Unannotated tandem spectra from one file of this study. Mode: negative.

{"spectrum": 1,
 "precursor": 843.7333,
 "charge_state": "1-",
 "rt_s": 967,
 "data": [[96.9696,100.00],[647.9206,21.09],[226.1368,18.75],[539.1848,17.82],[836.2126,17.52],[523.6274,17.40],[242.9968,15.75],[96.9625,14.15],[64.0127,12.31]]}

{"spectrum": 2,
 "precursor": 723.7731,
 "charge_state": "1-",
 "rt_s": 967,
 "data": [[96.9694,100.00],[176.9363,64.65],[194.9465,48.17],[78.9589,13.10],[216.9280,12.72],[300.3220,10.41],[509.8293,10.33],[218.8850,9.48],[163.8348,9.33],[69.9218,9.11],[71.0647,8.49]]}

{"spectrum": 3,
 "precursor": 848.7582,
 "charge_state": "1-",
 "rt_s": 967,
 "data": [[456.8445,100.00],[96.9695,75.10],[668.8989,64.99],[194.9464,64.84],[101.8641,64.31],[585.8482,59.38],[90.9825,50.49]]}

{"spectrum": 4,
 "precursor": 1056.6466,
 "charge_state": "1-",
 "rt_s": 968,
 "data": [[176.9362,100.00],[309.7267,95.17],[96.9694,92.53],[438.7509,83.11],[76.0079,76.66],[446.9803,76.27]]}

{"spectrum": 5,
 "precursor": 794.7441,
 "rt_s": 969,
 "data": [[96.9696,100.00],[544.7562,84.62],[526.7444,77.98],[562.7647,49.27],[464.7893,29.05],[580.7803,27.00],[198.9177,19.38],[176.9357,17.46],[78.9591,15.14],[416.6887,14.81],[569.4789,13.76],[128.8248,13.20]]}

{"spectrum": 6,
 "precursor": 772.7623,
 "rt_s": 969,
 "data": [[442.8083,100.00],[478.8286,72.71],[96.9696,69.78],[460.8181,51.81],[424.7949,46.61],[194.9471,42.97],[176.9361,16.00],[558.7943,14.88],[522.7705,14.75],[420.8277,9.99],[576.8083,9.81],[216.9284,9.66],[78.9587,8.68],[69.0470,6.23]]}

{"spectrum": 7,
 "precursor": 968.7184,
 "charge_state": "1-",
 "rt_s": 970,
 "data": [[194.9467,100.00],[576.8058,84.18],[96.9696,49.02],[176.9356,37.67],[460.8172,36.57],[78.9586,33.03],[478.8270,31.10],[757.7676,27.49],[116.1534,22.01],[73.0833,17.93]]}

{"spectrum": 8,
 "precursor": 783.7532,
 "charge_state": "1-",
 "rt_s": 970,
 "data": [[96.9696,100.00],[194.9469,33.64],[176.9362,30.83],[216.9276,23.91],[152.1618,16.92],[315.2545,16.38],[294.9284,16.13],[382.0616,14.71],[222.7926,14.47],[445.5332,13.54],[155.0386,13.40],[76.9847,13.39],[61.9206,12.92],[87.0323,11.65]]}

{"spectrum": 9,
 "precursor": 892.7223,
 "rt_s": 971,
 "data": [[598.7869,100.00],[544.7552,97.95],[96.9694,64.45],[580.7776,37.16],[194.9467,35.77],[562.7666,29.30],[526.7427,28.71],[198.9169,24.96],[216.9288,22.34],[176.9365,21.41],[513.7787,19.41],[776.7405,17.47],[228.9643,16.22],[333.8964,15.93]]}

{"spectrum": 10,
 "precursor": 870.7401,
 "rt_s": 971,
 "data": [[576.8071,100.00],[96.9696,87.89],[478.8282,86.08],[442.8072,79.88],[460.8185,66.55],[176.9367,54.15],[194.9457,22.31],[558.7897,19.95],[455.7324,16.97],[222.2654,15.69]]}

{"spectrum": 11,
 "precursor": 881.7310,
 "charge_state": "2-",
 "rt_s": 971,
 "data": [[194.9465,100.00],[980.6565,89.36],[176.9365,42.14],[1078.6293,34.45],[587.8008,30.62],[1152.5525,29.42],[908.6158,29.30],[708.4713,26.54],[198.9177,25.98],[743.8923,25.51],[216.9298,24.58],[259.8916,19.30],[246.4751,18.64],[164.8717,17.59]]}

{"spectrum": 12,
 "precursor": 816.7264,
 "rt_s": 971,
 "data": [[566.7383,100.00],[96.9699,48.54],[548.7250,44.90],[602.7662,31.71],[664.7108,29.37],[92.9434,24.17],[99.8936,22.08],[78.9593,21.90]]}

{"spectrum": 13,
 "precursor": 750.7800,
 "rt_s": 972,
 "data": [[456.8460,100.00],[96.9696,64.65],[420.8246,55.57],[194.9466,39.48],[438.8347,38.13],[216.9286,19.25],[176.9359,17.44],[318.8768,17.33],[402.3960,12.41],[402.8165,12.31],[280.2678,11.58],[405.3479,10.71],[358.1289,9.84],[78.9587,8.95]]}

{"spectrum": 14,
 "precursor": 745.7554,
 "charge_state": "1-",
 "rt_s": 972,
 "data": [[96.9696,100.00],[216.9285,23.72],[176.9360,19.87],[198.9176,17.00],[78.9588,15.83],[194.9462,15.50],[522.8527,13.34]]}

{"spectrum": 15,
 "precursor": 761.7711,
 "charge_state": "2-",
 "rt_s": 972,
 "data": [[176.9351,100.00],[838.7112,92.29],[194.9463,74.27],[686.7003,34.91],[740.7312,34.33],[722.7185,27.05],[198.9184,25.51],[704.7059,21.51],[216.9273,18.04],[1098.0341,17.94],[401.9588,17.35],[559.4752,17.16],[1144.9006,17.07],[1450.8745,16.91]]}

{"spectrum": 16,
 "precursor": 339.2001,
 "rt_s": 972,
 "data": [[339.1998,100.00],[96.9697,4.38],[200.9225,3.99],[323.0272,2.70],[100.0902,2.49],[72.9063,2.13]]}

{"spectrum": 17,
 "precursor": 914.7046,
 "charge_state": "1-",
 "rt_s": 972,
 "data": [[96.9694,100.00],[566.7379,98.34],[584.7488,45.92],[646.7020,45.31],[700.7272,35.72],[256.0854,31.59],[87.9357,29.86],[450.2711,26.59],[771.1630,25.63],[183.2171,24.58]]}

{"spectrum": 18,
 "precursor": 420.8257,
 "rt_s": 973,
 "data": [[80.9648,100.00],[191.2556,56.79],[65.5739,51.32],[328.3176,49.68],[129.7123,48.34],[88.3471,44.21],[64.9644,43.14],[52.3771,40.94]]}

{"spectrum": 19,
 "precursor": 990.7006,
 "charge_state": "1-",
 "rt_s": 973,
 "data": [[598.7871,100.00],[96.9695,56.79],[544.7557,37.55],[580.7814,37.50],[194.9450,31.96],[684.2476,28.22],[379.1943,26.93],[243.9148,25.93],[78.9586,25.15],[247.0672,22.89],[146.8181,22.72],[174.8570,22.64],[69.9556,22.40],[93.0205,22.22]]}

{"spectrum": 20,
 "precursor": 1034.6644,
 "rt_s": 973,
 "data": [[637.2982,100.00],[690.1410,92.63],[78.9585,92.33],[289.0308,91.02],[116.0630,78.22]]}

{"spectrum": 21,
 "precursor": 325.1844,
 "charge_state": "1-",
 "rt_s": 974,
 "data": [[325.1842,100.00],[183.0125,2.48],[223.1292,0.65],[261.7620,0.64],[60.9306,0.58]]}

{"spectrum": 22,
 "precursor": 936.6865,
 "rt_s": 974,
 "data": [[668.6837,100.00],[650.6777,83.89],[704.7083,75.73],[96.9695,74.95],[686.7024,61.62],[890.9592,56.01],[177.8953,55.37],[264.0186,53.91],[782.5135,52.78],[775.6552,49.83],[248.8946,44.65],[213.2134,42.80],[271.1877,41.04],[216.9288,40.94]]}

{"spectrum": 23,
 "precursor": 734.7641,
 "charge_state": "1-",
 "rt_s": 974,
 "data": [[96.9696,100.00],[216.9281,32.71],[194.9460,21.20],[176.9361,19.80],[78.9587,14.84],[198.9178,11.25],[68.9358,8.07],[74.8830,7.58],[65.0645,7.28]]}

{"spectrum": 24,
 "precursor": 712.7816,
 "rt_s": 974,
 "data": [[96.9696,100.00],[194.9463,46.75],[176.9361,38.31],[198.9186,11.96],[72.0372,9.41],[411.8858,8.40],[338.0447,8.27],[211.8499,8.25],[521.7214,8.13],[50.9119,5.97]]}

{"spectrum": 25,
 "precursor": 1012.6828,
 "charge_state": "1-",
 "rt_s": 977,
 "data": [[96.9696,100.00],[602.7567,86.67],[718.7493,74.12],[628.0488,71.14],[778.8015,70.80],[709.8674,57.32],[558.1991,57.23],[78.9586,55.66],[256.2572,53.66]]}

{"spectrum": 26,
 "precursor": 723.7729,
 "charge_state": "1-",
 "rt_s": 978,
 "data": [[96.9694,100.00],[176.9359,63.92],[194.9460,23.62],[78.9588,21.09],[489.3548,14.36],[368.8007,12.41],[351.8968,11.87],[182.8995,9.74],[91.0076,9.19],[52.9844,9.09],[53.0472,7.95]]}

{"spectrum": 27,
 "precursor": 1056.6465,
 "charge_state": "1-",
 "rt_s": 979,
 "data": [[370.8286,100.00],[329.9125,92.87],[491.3481,91.89],[216.0158,89.65],[287.6903,85.99]]}

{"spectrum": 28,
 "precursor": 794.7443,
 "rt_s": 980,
 "data": [[562.7717,100.00],[526.7468,98.88],[96.9695,93.26],[544.7534,90.72],[580.7758,75.44],[598.7890,33.74],[500.8106,29.20],[424.7967,28.98],[464.7899,27.39],[176.9361,26.29],[442.8044,25.95],[482.8040,21.40],[194.9462,21.17],[663.8010,18.86]]}

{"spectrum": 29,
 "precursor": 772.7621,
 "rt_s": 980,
 "data": [[442.8061,100.00],[460.8163,81.15],[96.9697,59.86],[478.8288,58.11],[424.7952,55.08],[194.9469,39.04],[176.9360,38.40],[522.7737,26.20],[558.7952,13.60],[576.8019,12.19],[198.9185,10.02],[141.9436,7.98],[54.9350,7.51],[144.1846,7.31]]}

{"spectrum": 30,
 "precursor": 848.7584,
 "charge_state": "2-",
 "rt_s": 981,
 "data": [[456.8484,100.00],[438.8359,21.29],[194.9460,19.79],[420.8238,19.06],[718.7469,17.13],[1391.8335,15.41],[176.9352,13.87],[1122.7806,12.47],[584.8768,12.17],[925.1241,11.90],[816.7196,11.55],[605.1331,10.80],[577.3846,10.76],[455.9213,10.72]]}

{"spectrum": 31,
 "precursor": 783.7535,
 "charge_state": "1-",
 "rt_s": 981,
 "data": [[96.9694,100.00],[194.9469,22.30],[176.9359,19.79],[198.9192,17.49],[78.9585,16.44],[216.9290,15.88],[514.4480,14.06],[603.6899,12.89],[144.1093,11.87],[215.9950,11.54]]}

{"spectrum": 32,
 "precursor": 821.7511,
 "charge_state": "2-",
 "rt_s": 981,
 "data": [[194.9462,100.00],[860.6885,93.95],[176.9357,86.57],[958.6638,72.41],[824.6728,31.76],[899.9610,29.47],[806.6597,28.66],[216.9274,25.88],[1326.6858,25.73],[317.2983,20.84],[282.7318,16.21],[154.3922,14.18],[173.2843,12.38],[134.9160,10.21]]}

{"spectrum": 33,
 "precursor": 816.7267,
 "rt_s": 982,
 "data": [[96.9695,100.00],[566.7356,40.75],[620.7763,38.16],[602.7571,36.50],[584.7490,32.40],[216.9289,29.32],[78.9588,28.00],[548.7259,26.68],[397.8846,26.64],[715.2448,25.44],[198.7712,25.37],[552.6133,22.91],[198.9184,22.83]]}

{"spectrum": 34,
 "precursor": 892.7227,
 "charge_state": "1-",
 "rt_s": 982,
 "data": [[598.7881,100.00],[96.9694,88.92],[544.7560,76.03],[194.9467,39.31],[526.7406,34.86],[562.7656,28.88],[176.9352,26.54],[198.9180,25.49],[500.8149,21.47],[482.7964,20.68],[774.9564,20.35],[624.8318,20.04],[216.9286,19.71],[147.0144,17.98]]}

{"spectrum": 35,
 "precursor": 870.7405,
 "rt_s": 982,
 "data": [[96.9694,100.00],[460.8174,71.00],[478.8274,68.85],[194.9475,39.72],[176.9361,25.00],[540.7768,21.57],[598.3494,21.29],[356.8281,20.80],[442.8074,20.47],[204.2620,20.25],[576.8063,20.12],[190.2436,19.32],[66.8829,17.02]]}

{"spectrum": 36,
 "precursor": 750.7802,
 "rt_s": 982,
 "data": [[456.8467,100.00],[420.8248,44.80],[96.9696,42.24],[438.8372,42.07],[194.9467,39.28],[216.9284,20.14],[402.8130,17.16],[318.8776,16.71],[176.9354,13.28],[336.8875,12.21],[550.2072,10.69],[490.5249,9.69],[489.8968,8.87],[84.0425,7.75]]}

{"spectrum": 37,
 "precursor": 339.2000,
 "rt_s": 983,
 "data": [[339.2000,100.00],[200.9231,5.13],[96.9694,5.03],[98.9736,3.18],[302.8714,2.93],[78.9587,2.78],[253.0686,2.73]]}

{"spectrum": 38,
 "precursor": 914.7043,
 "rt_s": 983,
 "data": [[96.9695,100.00],[566.7377,82.96],[620.7718,38.79],[646.7007,29.98],[584.7483,29.64],[602.7585,29.10],[198.9180,24.05],[176.9355,22.41],[664.7032,21.01],[548.7296,20.70],[437.7333,19.98],[426.9900,19.31],[93.0807,17.46],[78.9586,17.24]]}

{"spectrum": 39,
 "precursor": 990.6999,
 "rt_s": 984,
 "data": [[598.7869,100.00],[96.9695,84.52],[194.9467,82.37],[544.7554,75.49],[783.2493,56.20],[216.9278,51.46],[112.9719,51.42],[182.8582,44.75],[474.1185,43.36]]}

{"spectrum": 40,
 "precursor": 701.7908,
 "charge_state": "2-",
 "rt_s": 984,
 "data": [[194.9469,100.00],[96.9694,76.27],[718.7463,51.37],[176.9360,44.12],[584.7462,19.01],[816.7361,15.88],[927.6169,14.66],[1386.6833,14.15],[602.7589,13.85],[1021.0245,13.71],[382.3339,13.61],[580.2502,12.15],[571.2072,11.94],[575.7817,11.65]]}

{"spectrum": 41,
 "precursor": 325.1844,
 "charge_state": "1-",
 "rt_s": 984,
 "data": [[325.1844,100.00],[183.0119,2.98],[284.3531,0.76],[166.8376,0.60]]}

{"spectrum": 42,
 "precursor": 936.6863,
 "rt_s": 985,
 "data": [[96.9694,100.00],[668.6907,71.88],[650.6752,70.75],[686.6918,59.86],[261.7340,45.58],[728.4344,44.53],[596.0393,42.99],[573.1695,42.04],[473.8456,40.72]]}

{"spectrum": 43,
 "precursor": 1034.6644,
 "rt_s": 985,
 "data": [[668.6819,100.00],[96.9698,78.61],[834.3621,62.40],[101.1226,56.93],[450.1824,53.91],[115.0766,49.37]]}

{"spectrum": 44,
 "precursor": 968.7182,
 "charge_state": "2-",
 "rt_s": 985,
 "data": [[576.8060,100.00],[478.8285,40.48],[460.8200,16.26],[194.9467,12.18],[1331.8361,11.41],[958.6602,10.88],[1210.7754,10.58],[1241.5343,10.22],[860.6890,9.43],[176.9358,9.29],[501.9778,8.83],[584.9454,8.53],[442.8051,7.03],[196.2919,5.48]]}

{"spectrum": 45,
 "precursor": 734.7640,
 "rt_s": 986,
 "data": [[96.9695,100.00],[176.9362,52.93],[194.9472,49.00],[216.9279,20.72],[78.9588,18.60],[219.0830,14.26],[198.9180,13.48],[420.8276,13.40],[551.5435,12.79],[186.2398,12.74],[161.2110,10.57]]}

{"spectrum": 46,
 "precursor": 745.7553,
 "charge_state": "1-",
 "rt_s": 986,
 "data": [[96.9698,100.00],[78.9588,23.56],[216.9281,23.01],[176.9377,21.50],[198.9185,20.54],[547.8602,16.44],[427.4768,14.55],[194.9471,13.65],[483.1967,12.90],[115.1434,12.66],[63.0413,10.86],[66.0173,10.26]]}

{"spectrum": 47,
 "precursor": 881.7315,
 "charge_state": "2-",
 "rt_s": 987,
 "data": [[194.9471,100.00],[176.9360,64.01],[980.6504,59.18],[198.9185,44.65],[216.9280,42.38],[1443.0007,38.35],[1070.0085,35.62],[587.8061,34.40],[313.6123,29.54],[303.2612,28.83],[410.5938,27.15],[406.5648,26.10],[219.0690,23.61],[274.1966,22.85]]}

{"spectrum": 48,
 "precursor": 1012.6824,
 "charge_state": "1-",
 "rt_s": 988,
 "data": [[96.9694,100.00],[718.7537,90.62],[584.7363,84.28],[700.7457,82.03],[176.9360,76.32],[435.4318,72.02],[413.2981,67.33],[83.0791,63.77],[226.1471,62.16]]}

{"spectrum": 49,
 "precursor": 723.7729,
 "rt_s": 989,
 "data": [[96.9699,100.00],[176.9359,68.75],[194.9471,26.88],[309.3711,13.37],[301.7157,12.76],[70.0333,10.39]]}

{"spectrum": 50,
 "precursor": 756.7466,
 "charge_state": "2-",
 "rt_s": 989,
 "data": [[198.9169,100.00],[561.5666,49.93],[613.2781,48.17],[176.9362,47.29],[216.9297,45.83],[1308.0895,43.58],[219.6299,33.98],[207.4781,33.40],[198.5538,32.96]]}

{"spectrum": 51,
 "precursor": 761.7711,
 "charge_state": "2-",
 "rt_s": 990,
 "data": [[194.9468,100.00],[176.9360,71.73],[838.7036,52.93],[686.7014,26.49],[216.9290,18.20],[980.4647,17.32],[740.7394,16.46],[233.7266,15.94],[342.9386,15.83],[860.3904,15.82],[248.3281,14.88],[248.2562,14.26],[395.0087,14.10],[384.7831,13.64]]}

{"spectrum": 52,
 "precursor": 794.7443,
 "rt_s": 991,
 "data": [[544.7575,100.00],[96.9696,90.28],[526.7441,78.08],[562.7674,55.66],[580.7802,55.13],[464.7870,30.30],[216.9282,29.69],[176.9362,23.63],[78.9586,17.90],[244.8952,17.35],[598.7827,16.60],[787.1689,15.11],[328.3707,14.69],[318.2256,14.67]]}

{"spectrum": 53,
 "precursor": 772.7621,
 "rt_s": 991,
 "data": [[442.8075,100.00],[460.8197,87.26],[478.8286,78.56],[96.9696,62.65],[194.9465,53.47],[424.7963,44.87],[176.9358,33.06],[576.8078,14.51],[318.8764,13.82],[558.7999,13.78],[198.9181,11.38],[755.7187,10.44],[300.8661,10.44],[420.9024,9.14]]}

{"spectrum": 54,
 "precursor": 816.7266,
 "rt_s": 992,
 "data": [[566.7404,100.00],[96.9694,75.73],[584.7495,45.97],[602.7568,26.95]]}

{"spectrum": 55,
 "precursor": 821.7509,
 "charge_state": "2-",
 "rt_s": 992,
 "data": [[194.9464,100.00],[176.9357,99.76],[860.6895,85.21],[958.6653,47.17],[842.6769,43.60],[216.9289,36.52],[1597.7441,27.91],[551.5147,27.44],[645.1613,26.25],[558.8969,26.10],[929.2281,25.27],[919.6852,25.07],[744.7017,24.62],[342.2050,23.16]]}

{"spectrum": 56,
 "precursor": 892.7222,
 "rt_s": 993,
 "data": [[598.7857,100.00],[96.9694,91.26],[544.7573,36.96],[580.7762,35.11],[198.9181,24.93],[176.9357,24.15],[382.3516,22.81],[138.1631,22.24],[216.9280,21.92],[147.9883,20.40],[646.3987,20.14],[70.0390,16.81],[66.0254,15.78]]}

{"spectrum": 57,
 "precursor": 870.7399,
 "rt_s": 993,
 "data": [[96.9698,100.00],[194.9464,97.36],[442.8080,56.93],[576.8087,54.05],[478.8308,38.18],[176.9349,33.62],[250.8784,30.25],[272.1768,30.18],[238.8286,27.66],[474.8022,27.08],[169.0380,27.03],[401.4149,26.42],[63.0204,21.84]]}

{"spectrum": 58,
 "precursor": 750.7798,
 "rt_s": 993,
 "data": [[456.8459,100.00],[438.8362,42.26],[420.8245,41.46],[96.9694,40.97],[194.9464,18.02],[176.9358,13.18],[318.8763,11.19],[216.9284,11.08],[240.0848,8.32],[349.8347,7.90],[387.4763,7.85],[520.9883,7.75]]}

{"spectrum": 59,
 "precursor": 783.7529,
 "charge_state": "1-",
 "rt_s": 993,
 "data": [[96.9695,100.00],[176.9359,52.98],[194.9461,25.17],[230.8228,16.17],[138.8595,15.64],[198.9172,15.53],[547.0594,15.14],[726.1747,15.12],[308.2625,14.99],[78.9585,14.79],[441.4755,12.45],[216.9287,12.16],[123.8734,11.66],[59.0441,11.09]]}

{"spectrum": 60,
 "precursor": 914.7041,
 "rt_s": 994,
 "data": [[96.9695,100.00],[620.7612,84.23],[566.7408,82.62],[584.7451,43.60],[673.0818,34.13],[424.7993,33.01],[813.4974,30.13],[602.7592,28.44],[525.8909,28.08],[78.9587,25.22],[185.9162,24.94],[198.9165,24.55],[216.9289,22.60],[125.8601,22.09]]}

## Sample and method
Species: Homo sapiens
Instrument: Thermo Q Exactive Orbitrap
Sample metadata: strain: LNCaP AI; method: negative polarity, reversed-phase C18; material: LNCaP AI cells; extract: butanol-methanol (1:1); chromatography: Reversed phase; Acquity CSH C18 (100 x 2.1mm, 1.7um)
Study: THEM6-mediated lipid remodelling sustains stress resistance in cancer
